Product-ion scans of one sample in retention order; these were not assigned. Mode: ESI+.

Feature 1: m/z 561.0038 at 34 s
m/z,intensidade
158.9979,6
161.0143,11
186.9914,73
187.9970,7
205.0019,97
206.0084,7
212.9743,8
223.0145,6
230.9811,55
231.9866,6
248.9917,100
249.9992,6
267.0071,11
299.0126,7
343.0035,11
368.9948,8
386.9953,35
404.9972,31

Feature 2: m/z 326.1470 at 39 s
m/z,intensidade
81.0351,5
85.0300,34
87.0093,11
97.0301,14
99.0457,4
105.0200,30
109.0303,8
127.0409,31
133.0879,4
145.0518,14
148.0415,100
166.0526,13
166.0888,10
190.0525,3
218.9837,5
231.0545,6
283.1806,4
310.0970,3

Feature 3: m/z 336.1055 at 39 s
m/z,intensidade
85.0295,3
122.0975,2
127.0402,3
129.0562,2
148.0412,11
156.0667,2
163.0407,3
175.0881,3
271.1101,3
336.1053,100

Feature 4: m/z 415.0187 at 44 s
m/z,intensidade
85.0298,16
105.0713,16
109.0301,16
127.0406,29
145.0513,15
155.0037,18
173.0121,39
175.0305,20
186.9943,25
201.0073,34
202.9661,8
205.0051,16
216.9825,13
219.0176,82
237.0287,23
244.9968,60
263.0073,100
264.0139,10

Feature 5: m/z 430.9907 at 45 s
m/z,intensidade
90.9491,21
104.9638,34
122.9756,16
155.0702,100
170.9763,30
172.9895,42
173.0835,23
178.0497,86
184.9559,17
187.0075,15
188.9877,20
191.0025,17
202.9672,19
216.9828,59
217.1101,13
252.0505,67
263.0120,16
266.9989,18

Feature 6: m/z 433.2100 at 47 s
m/z,intensidade
83.0505,9
85.0298,3
105.0711,5
111.0456,12
129.0557,3
155.0702,100
156.0736,11
173.0834,22
191.1093,7
193.0880,3
217.1107,11
219.0198,5
219.1047,6
237.1120,11
245.0011,8
263.0120,14
389.1890,7
433.2086,33

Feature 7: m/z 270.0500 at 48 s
m/z,intensidade
113.9640,100
130.9834,35
131.9758,45
157.0368,57
158.9963,58
175.0477,36
180.0140,44
185.0323,36
186.9914,52
198.0636,30
203.0430,53
205.0052,38
226.0560,94
227.1787,29
230.9848,36
244.0709,36
248.9916,67
270.0496,39

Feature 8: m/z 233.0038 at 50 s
m/z,intensidade
75.0454,21
85.0299,15
87.0446,100
113.0615,14
116.9874,7
127.0406,12
130.0876,7
158.9964,23
171.0673,13
172.0968,49
173.0824,7
177.0094,16
186.9937,12
189.0164,18
189.0581,14
205.0047,15
208.0638,14
233.0049,6

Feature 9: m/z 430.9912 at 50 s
m/z,intensidade
104.9638,35
111.0454,8
122.9750,10
155.0703,100
170.9764,24
172.9921,45
173.0832,20
178.0498,82
187.0070,16
188.9855,13
202.9655,10
208.0625,8
216.9831,66
217.1102,20
242.9614,8
252.0498,53
266.9970,15
310.9887,18

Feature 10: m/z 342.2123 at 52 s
m/z,intensidade
85.0299,8
89.0610,7
97.0296,3
105.0710,2
109.0299,2
117.0927,10
127.0404,3
133.0870,3
135.1027,5
136.0396,13
145.0506,3
152.0356,2
163.0412,3
164.0341,100
164.0719,4
182.0451,17
182.0824,4
257.9852,2

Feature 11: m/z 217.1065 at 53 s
m/z,intensidade
83.0502,10
85.0297,9
87.0453,16
97.0299,29
111.0444,36
127.0406,20
129.0557,10
143.0036,22
155.0701,90
158.0832,18
161.0143,18
163.0391,77
173.0810,45
185.0138,9
190.0501,12
190.9545,14
194.9436,71
217.1058,100

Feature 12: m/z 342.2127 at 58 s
m/z,intensidade
85.0298,6
89.0611,4
117.0912,10
127.0402,1
133.0870,1
135.1030,2
136.0411,18
145.0515,1
152.0361,2
152.0715,1
163.0405,2
164.0341,100
164.0722,4
182.0446,15
327.2094,1

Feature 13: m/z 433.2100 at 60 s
m/z,intensidade
83.0506,12
111.0445,14
127.0765,3
129.0558,4
155.0703,100
156.0758,10
173.0812,24
178.0525,7
179.0555,4
191.1096,7
193.0889,7
217.1070,18
219.1017,11
237.1122,12
252.0546,7
261.1368,3
389.1864,9
433.2076,41

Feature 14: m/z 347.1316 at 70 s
m/z,intensidade
85.0297,61
97.0297,18
123.0459,96
127.0403,23
155.9525,14
163.0407,25
163.8447,15
169.0516,23
185.0807,61
245.0449,15
279.0803,98
286.1099,17
301.1255,100
306.7560,15

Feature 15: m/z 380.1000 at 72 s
m/z,intensidade
135.0456,8
145.0291,14
163.0412,56
185.0431,7
218.0458,18
334.2975,5
380.0954,100

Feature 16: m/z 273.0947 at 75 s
m/z,intensidade
138.8769,4
143.0025,6
161.0135,7
163.0394,31
169.0367,16
185.0143,6
187.0477,8
215.0428,4
227.1783,4
229.0059,15
249.0318,7
267.0416,9
273.0943,100

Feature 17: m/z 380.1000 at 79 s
m/z,intensidade
104.8852,2
123.0711,2
133.8288,2
135.0456,9
145.0296,5
155.8190,2
163.0390,76
164.0441,3
185.0458,3
218.0457,16
219.0488,3
257.8399,2
380.0950,100

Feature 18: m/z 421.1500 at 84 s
m/z,intensidade
137.0477,3
153.0562,4
163.0411,3
174.0546,2
181.0368,13
196.0604,57
197.0659,7
207.1051,2
209.0344,2
224.0352,4
224.0554,100
225.0631,15
227.0909,2
234.9918,2
242.0658,17
243.0717,2
346.7481,2
378.1210,3

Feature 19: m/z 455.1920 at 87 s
m/z,intensidade
102.0877,1
163.0398,3
177.0073,2
237.0068,13
238.0113,2
255.0191,7
335.0818,2
342.0496,2
455.1920,100

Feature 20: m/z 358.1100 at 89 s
m/z,intensidade
85.0290,6
97.0295,2
109.0303,1
123.0369,1
127.0405,5
140.0717,3
145.0511,2
150.0550,20
152.0719,2
163.0410,4
178.0499,100
179.0532,10
181.0512,1
196.0459,1
196.0631,6
196.0948,8
198.0778,2
200.0312,1

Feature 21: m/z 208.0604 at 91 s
m/z,intensidade
131.0856,10
137.0472,34
149.0597,14
149.0961,9
150.0568,12
158.9963,7
163.0263,18
165.0420,24
168.0314,14
177.0072,7
178.0498,63
179.0535,10
180.0655,100
181.0691,13
183.0527,18
190.0502,7
193.0369,37
208.0636,59

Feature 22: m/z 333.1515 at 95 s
m/z,intensidade
79.9705,1
87.0455,5
137.0607,2
157.0782,1
167.0709,2
171.1034,1
177.0688,1
198.2081,1
229.1004,4
243.1168,5
245.0947,2
247.9702,1
271.1076,15
287.1063,2
289.1226,1
299.1036,3
317.1174,2
333.1517,100

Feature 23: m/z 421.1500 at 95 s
m/z,intensidade
85.0297,1
137.0477,5
153.0547,6
164.0357,2
168.0665,2
179.0586,1
181.0368,11
182.0428,3
196.0603,60
197.0646,9
224.0348,5
224.0553,100
225.0626,16
242.0658,20
243.0708,2
251.9747,1
269.9862,4
378.1224,4

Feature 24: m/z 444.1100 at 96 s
m/z,intensidade
85.0295,1
127.0404,1
152.0726,3
163.0407,1
165.0433,1
175.0287,1
180.0679,5
182.0862,1
190.0524,1
193.0370,1
208.0604,100
209.0641,14
282.0612,12
283.0689,1
324.1030,1

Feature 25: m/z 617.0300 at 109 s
m/z,intensidade
119.0028,8
131.0033,18
149.0136,14
150.9912,34
158.9986,20
163.0390,100
164.0438,8
169.0038,9
177.0071,31
208.9995,15
219.0000,9
221.0005,21
237.0069,66
255.0213,24
264.9867,45
273.0323,16
283.0026,20
454.9975,67

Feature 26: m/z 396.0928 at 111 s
m/z,intensidade
127.0406,9
145.0302,16
153.1291,9
163.0390,40
166.0863,21
177.0546,19
178.0525,18
182.0839,17
185.0421,92
203.0558,17
206.0449,100
207.0504,11
210.0794,14
224.0952,8
231.0477,35
242.1057,9
271.1078,18
396.0902,58

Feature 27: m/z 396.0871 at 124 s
m/z,intensidade
132.0462,5
182.0840,6
185.0421,100
186.0486,9
203.0558,16
224.0955,13
229.0980,9
231.0477,43
242.1024,16
257.0962,7
271.1076,22
272.1162,10
299.1021,11
317.1143,10
345.1076,9
363.1245,6
364.1282,5
396.0910,14

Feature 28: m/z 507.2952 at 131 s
m/z,intensidade
112.1125,8
119.0507,9
120.0584,6
145.0304,4
155.1179,15
177.0547,13
212.1759,8
243.2180,10
265.0860,34
266.0939,8
271.1122,15
311.1070,6
329.1129,18
336.1599,3
347.1233,44
419.2032,4
476.2641,6
507.2967,100

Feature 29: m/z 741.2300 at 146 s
m/z,intensidade
85.0290,10
127.0403,1
129.0549,4
147.0674,1
169.0494,1
185.0450,2
231.0478,2
287.0548,100
288.0280,1
288.0583,19
289.0646,1
355.1731,11
379.0864,8
408.0977,1
409.1935,1
410.1119,1
447.3534,1
449.1098,2

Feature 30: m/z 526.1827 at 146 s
m/z,intensidade
85.0298,20
166.0501,33
263.0858,16
265.0976,58
266.1066,22
293.0920,100
294.1009,22
303.0541,16
309.0933,19
311.1023,43
323.1074,20
337.0820,52
339.1035,26
355.0917,29
369.1084,89
370.1176,26
387.1255,17
476.1534,18

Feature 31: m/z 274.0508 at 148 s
m/z,intensidade
81.0713,1
87.0453,1
95.0868,1
99.0453,1
100.0773,3
111.0455,1
123.1186,6
158.9986,3
174.9691,6
177.0087,2
178.0500,11
205.0041,1
245.9853,3
245.9958,5
246.0195,100
247.0228,13
248.0203,5
274.0507,52

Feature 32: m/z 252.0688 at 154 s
m/z,intensidade
87.0446,2
88.9697,4
105.0009,3
130.9798,10
148.9903,23
149.9939,1
159.0110,38
160.0143,3
161.0064,1
172.0968,4
177.0216,100
178.0248,8
179.0157,3
252.0688,2

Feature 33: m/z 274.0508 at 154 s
m/z,intensidade
197.0446,1
246.0195,100
247.0228,15
248.0149,3
274.0507,52

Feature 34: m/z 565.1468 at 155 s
m/z,intensidade
204.0655,100
299.0549,42
301.1179,93
325.0712,37
337.0700,41
343.1285,44
349.0704,37
353.0650,73
365.0650,51
379.0812,54
383.0760,70
391.0808,47
409.0913,42
419.0982,45
421.0923,38
493.1129,55
511.1237,79
529.1339,66

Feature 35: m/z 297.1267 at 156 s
m/z,intensidade
81.0711,1
95.0865,1
107.0866,1
123.1180,2
129.0560,1
130.9798,7
133.0649,7
135.0821,2
148.9905,9
159.0111,49
160.0147,4
177.0217,100
178.0252,8
179.0206,3
190.0345,1
234.0615,1
252.0690,26
253.0764,5

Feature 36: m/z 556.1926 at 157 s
m/z,intensidade
267.1134,3
279.0811,5
293.0927,6
294.0997,3
295.1071,11
311.1027,3
321.0872,4
323.1023,3
325.1238,3
339.0974,10
340.1006,3
353.1134,6
367.0922,15
368.0977,6
369.1057,3
399.1186,100
400.1219,28
401.1260,4

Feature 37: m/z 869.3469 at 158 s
m/z,intensidade
136.0755,36
138.0932,30
166.0887,40
204.0653,50
333.1437,100
339.1334,31
351.0979,65
371.1251,30
383.1232,40
472.1594,33
536.2029,36
657.2529,49
680.2457,41
682.2752,27
713.2798,39
714.2819,39
730.2809,39
731.2882,35

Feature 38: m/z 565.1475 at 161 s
m/z,intensidade
166.0863,31
204.0656,88
295.0599,45
301.1181,100
307.0601,42
325.0702,35
337.0703,30
343.1289,51
349.0704,42
361.0703,33
379.0808,56
391.0808,81
409.0914,63
481.1125,59
493.1126,60
511.1234,82
512.1277,30
529.1331,45

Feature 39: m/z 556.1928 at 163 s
m/z,intensidade
267.1129,3
279.0768,5
280.0826,3
293.0916,5
294.0980,3
295.1075,12
311.1021,3
321.0869,4
323.1019,3
325.1238,3
339.0976,9
353.1125,5
367.0924,13
368.0981,8
369.1044,3
399.1187,100
400.1222,29
401.1250,4

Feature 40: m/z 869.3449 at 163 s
m/z,intensidade
138.0929,10
166.0862,26
204.0651,26
273.1268,10
333.1444,100
334.1472,21
351.0987,16
371.1297,10
383.1238,13
472.1498,14
504.1882,10
536.2143,10
657.2541,16
658.2698,9
680.2424,13
682.2617,12
713.2785,13
730.2809,12

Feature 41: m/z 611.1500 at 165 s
m/z,intensidade
85.0290,20
299.0548,13
303.0497,64
304.0587,13
315.0498,11
329.0654,100
330.0686,22
391.0890,11
395.0843,10
411.0696,12
421.1003,9
422.1068,15
423.1137,11
429.0811,18
447.0923,12
465.1022,12
578.1759,12
579.1792,11

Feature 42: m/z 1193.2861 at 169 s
m/z,intensidade
299.0615,9
321.0435,7
333.0435,9
349.0383,7
381.0652,8
395.0760,8
396.0817,8
413.0862,8
414.0994,10
431.1067,10
432.1103,7
433.1135,7
435.0779,11
453.0792,33
454.0825,8
599.1359,25
617.1481,100
618.1514,34

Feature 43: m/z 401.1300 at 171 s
m/z,intensidade
253.1002,3
267.0812,4
267.1173,6
281.0962,5
295.1072,16
296.1173,3
309.0888,5
323.1069,4
326.0897,8
328.1111,4
341.0737,3
341.1132,69
342.1168,17
354.0918,4
369.1079,43
370.1108,13
383.1300,4
401.1342,100

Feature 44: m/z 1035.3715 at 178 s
m/z,intensidade
85.0289,11
211.1692,7
287.0548,7
299.0547,44
300.0579,7
323.0608,6
325.0761,7
329.0650,10
339.0919,9
353.0655,10
367.0808,22
369.0592,7
395.0760,45
396.0791,8
413.0866,56
414.0903,15
431.0972,100
432.1000,24

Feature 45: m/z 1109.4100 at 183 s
m/z,intensidade
166.8098,2
228.9684,2
341.0687,2
363.0464,5
363.0894,73
364.1004,9
365.1053,35
366.1099,2
435.0784,2
453.0872,7
501.2304,100
502.2346,29
577.4718,2
599.1490,3
631.1627,20
632.1823,3
971.2222,2
1063.9952,2

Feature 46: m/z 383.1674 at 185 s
m/z,intensidade
81.0711,3
84.0823,3
101.0608,2
117.0561,13
121.1024,3
123.1182,8
177.0563,3
201.0226,3
201.0398,15
202.1094,5
203.0543,5
204.0686,4
215.8000,2
231.0499,6
337.1681,10
367.0861,3
376.0654,3
383.1675,100

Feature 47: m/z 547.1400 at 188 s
m/z,intensidade
295.0592,75
307.0657,41
325.0706,52
337.0783,38
349.0714,53
361.0777,38
363.0912,31
379.0812,61
391.0806,100
392.0905,24
409.0918,81
463.1096,42
475.1103,24
481.1114,76
482.1243,30
493.1115,67
511.1239,80
512.1353,40

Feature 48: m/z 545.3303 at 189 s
m/z,intensidade
207.0684,2
295.0648,2
307.0656,2
325.0764,2
337.0741,1
349.0776,2
361.0749,1
379.0818,3
391.0816,4
409.0998,3
427.1084,1
439.1093,1
463.1088,1
475.1073,1
481.1134,4
493.1127,4
511.1245,4
545.3297,100

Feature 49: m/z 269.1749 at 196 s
m/z,intensidade
79.0556,27
81.0705,100
83.0862,21
91.0547,15
93.0704,71
95.0860,25
97.0652,18
107.0859,47
111.0819,12
121.1028,36
123.1187,12
131.0875,11
133.1015,14
135.1170,19
149.1325,74
159.1168,31
177.1273,19
195.1409,22

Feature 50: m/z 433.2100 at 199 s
m/z,intensidade
83.0506,7
85.0299,7
87.0455,2
89.0607,2
109.0302,2
111.0456,12
123.1181,4
127.0408,3
127.0765,3
129.0560,3
155.0703,100
156.0758,8
173.0810,20
217.1105,13
261.1368,2
389.1872,7
397.0964,3
433.2158,43

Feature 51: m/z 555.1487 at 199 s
m/z,intensidade
81.0348,15
89.0611,14
97.0299,6
109.0287,77
110.0328,5
127.0407,15
263.0724,9
291.0715,4
303.1401,4
322.0876,11
323.0912,86
324.0941,21
340.0940,100
341.0981,33
399.1249,6
431.1165,4
449.1326,24
450.1324,5

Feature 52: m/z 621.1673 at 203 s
m/z,intensidade
85.0290,29
129.0547,43
287.0552,23
299.0547,39
313.0701,71
329.0651,42
339.0553,21
341.0655,100
342.0689,24
343.0806,32
351.0872,22
357.0608,41
367.0816,34
409.0912,46
411.1071,25
413.0926,25
413.1382,23
427.1036,30

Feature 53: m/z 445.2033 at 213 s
m/z,intensidade
81.0711,4
111.0453,4
123.1182,4
127.0402,5
133.0649,21
181.1239,8
187.0621,4
197.1538,5
257.1314,8
313.0751,4
353.0713,5
359.2051,15
379.0810,26
397.0959,7
401.1652,5
401.2138,61
402.2255,11
445.2035,100

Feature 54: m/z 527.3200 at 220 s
m/z,intensidade
81.0711,2
85.0293,2
89.0610,2
95.0868,2
119.0874,2
123.1183,2
127.0407,1
137.8793,1
174.9870,1
250.0587,1
276.2910,1
331.0847,3
527.3198,100

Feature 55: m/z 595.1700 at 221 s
m/z,intensidade
85.0290,55
287.0547,53
299.0548,95
300.0592,19
313.0698,12
323.0544,15
325.0699,15
329.0648,29
339.0923,22
353.0653,16
367.0810,36
395.0759,80
396.0803,21
413.0863,100
414.0906,31
431.0969,71
432.1002,20
449.1068,19

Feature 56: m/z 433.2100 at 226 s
m/z,intensidade
83.0505,7
85.0298,6
97.0299,5
99.0454,4
109.0297,4
111.0456,13
123.1172,14
127.0390,7
127.0770,4
129.0560,6
145.0515,4
151.1118,11
155.0702,100
156.0738,10
173.0808,23
217.1072,13
389.1811,9
433.2067,31

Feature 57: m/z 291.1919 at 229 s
m/z,intensidade
81.0712,18
87.0455,70
93.0711,5
95.0866,6
101.0601,33
107.0868,6
109.1026,5
119.0867,7
123.1180,13
172.0969,100
173.1018,16
173.1341,6
184.1345,5
186.1123,66
187.1176,5
202.1091,8
215.1455,5
233.1577,23

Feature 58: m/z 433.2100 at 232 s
m/z,intensidade
83.0505,7
85.0294,3
93.0709,3
97.0298,3
107.0870,6
111.0456,15
123.1183,6
127.0407,7
127.0765,4
145.0292,4
147.0452,3
155.0702,100
156.0756,9
173.0811,21
177.0576,6
217.1068,15
389.1804,9
433.2077,37

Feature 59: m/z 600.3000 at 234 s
m/z,intensidade
81.0705,9
95.0871,4
168.0842,15
231.0474,6
270.1032,15
271.1142,4
275.2011,8
282.1519,39
283.1601,7
350.2149,12
368.2249,11
384.1709,27
385.1762,13
453.2415,100
454.2451,29
455.2394,6
525.2736,5
600.2972,8

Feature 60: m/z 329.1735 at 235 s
m/z,intensidade
81.0712,15
87.0452,6
90.9848,4
95.0867,6
107.0866,6
109.1025,4
121.1024,4
123.0813,4
123.1184,19
124.9394,5
175.0178,45
202.1097,7
231.0780,31
232.0830,4
259.8443,4
271.1301,70
272.1357,6
329.1726,100

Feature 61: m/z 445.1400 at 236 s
m/z,intensidade
91.0552,2
107.0871,4
111.0455,2
117.0349,5
119.0858,74
120.0891,9
133.0667,8
135.0823,6
145.0284,39
146.0330,4
147.0665,2
149.0618,9
177.0546,100
178.0578,13
251.0946,5
313.0734,3
395.0356,2
395.0759,8

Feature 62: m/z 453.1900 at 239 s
m/z,intensidade
101.0606,2
145.0504,1
245.1438,1
248.7429,1
253.8932,1
271.0449,2
273.0596,2
315.0364,5
317.0482,11
409.1880,1
413.2722,2
440.0070,1
453.1876,100

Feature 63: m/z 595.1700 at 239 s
m/z,intensidade
85.0290,40
287.0597,55
299.0547,77
300.0613,13
311.0570,8
325.0760,17
329.0661,25
339.0526,8
339.0919,21
353.0719,20
367.0807,29
395.0760,77
396.0863,23
413.0865,100
414.0900,35
431.0963,67
432.1012,25
449.1075,30

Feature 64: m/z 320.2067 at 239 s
m/z,intensidade
81.0713,31
87.0453,18
91.0556,100
95.0869,31
101.0611,27
111.0452,26
123.1184,18
124.1133,22
129.0560,21
136.0770,30
139.1131,24
145.0508,24
160.1133,45
202.1096,36
205.1245,21
228.2342,30
228.7681,20
275.1193,23

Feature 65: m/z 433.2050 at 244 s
m/z,intensidade
81.0708,4
83.0506,10
97.1024,4
111.0457,14
129.0561,2
143.0958,3
147.0454,2
155.0702,100
156.0760,10
173.0808,22
189.1138,4
202.1104,5
217.1070,15
227.1306,7
245.1422,3
250.1572,2
389.1812,9
433.2069,39

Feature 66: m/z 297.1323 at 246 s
m/z,intensidade
81.0709,3
84.9610,2
95.0866,3
105.0709,2
107.0869,3
119.0865,3
121.1024,3
123.0815,3
131.0872,2
133.0649,100
134.0684,12
151.0769,3
159.0827,21
189.1293,2
232.9315,7
250.9426,8
251.1275,3
297.1311,76

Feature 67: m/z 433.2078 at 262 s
m/z,intensidade
83.0506,7
101.0612,3
109.1024,3
111.0457,16
119.0870,2
123.1179,2
125.0971,2
127.0770,8
129.0559,4
137.0611,2
155.0703,100
156.0757,8
173.0812,19
217.1071,17
227.1299,3
261.1385,5
389.1829,10
433.2066,35

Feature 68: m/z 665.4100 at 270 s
m/z,intensidade
93.0711,3
109.0665,22
111.0456,12
121.1025,4
123.0819,3
151.0763,4
155.0703,100
156.0752,4
163.1131,5
173.0813,26
181.1253,3
217.1067,28
221.1576,9
389.1847,4
435.2986,20
605.2910,5
649.3060,49
650.3251,12

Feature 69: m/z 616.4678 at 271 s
m/z,intensidade
85.9649,3
89.0610,3
99.0824,3
115.0768,13
117.0913,100
118.0957,5
134.0184,3
150.1396,3
175.1353,32
176.1384,5
233.1785,15
447.3518,6

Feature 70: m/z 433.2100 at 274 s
m/z,intensidade
83.0506,5
87.0453,2
101.0612,2
109.0656,3
111.0378,2
111.0458,14
119.0871,2
127.0765,3
129.0564,5
147.0450,2
155.0703,100
156.0736,11
173.0811,25
217.1105,17
365.2181,2
389.1801,11
390.1880,2
433.2056,35

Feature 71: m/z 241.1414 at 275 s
m/z,intensidade
81.0713,11
87.0446,32
88.0486,5
95.0869,15
97.1026,5
109.1024,5
121.1027,11
123.0820,10
133.1028,10
172.0968,36
173.1008,23
186.2234,6
200.2405,13
209.0597,100
210.0630,24
223.1723,15
226.0824,8
241.1409,95

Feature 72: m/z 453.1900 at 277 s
m/z,intensidade
319.1154,2
453.1882,100

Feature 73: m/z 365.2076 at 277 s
m/z,intensidade
81.0710,6
90.9781,7
105.0709,5
115.0540,4
121.1021,6
123.1182,10
157.1035,5
158.0277,5
202.1106,5
342.8145,5
365.2079,100

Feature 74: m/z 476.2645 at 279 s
m/z,intensidade
81.0348,3
81.0709,1
83.0503,1
107.0870,2
111.0458,2
119.0872,2
123.0816,2
129.0562,3
133.0649,100
134.0683,11
151.0772,4
279.0959,1
279.1274,9
280.1278,1
297.1330,33
298.1365,8

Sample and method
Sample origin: Zea mays
Mass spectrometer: Q-Exactive
Study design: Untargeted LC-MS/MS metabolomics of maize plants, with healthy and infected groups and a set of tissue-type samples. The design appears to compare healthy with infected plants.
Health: infected
Method: Q-Exactive LC-MS/MS
Dataset: 3D-Maize I
Keywords: Maize, Metabolomics, LC-MS/MS
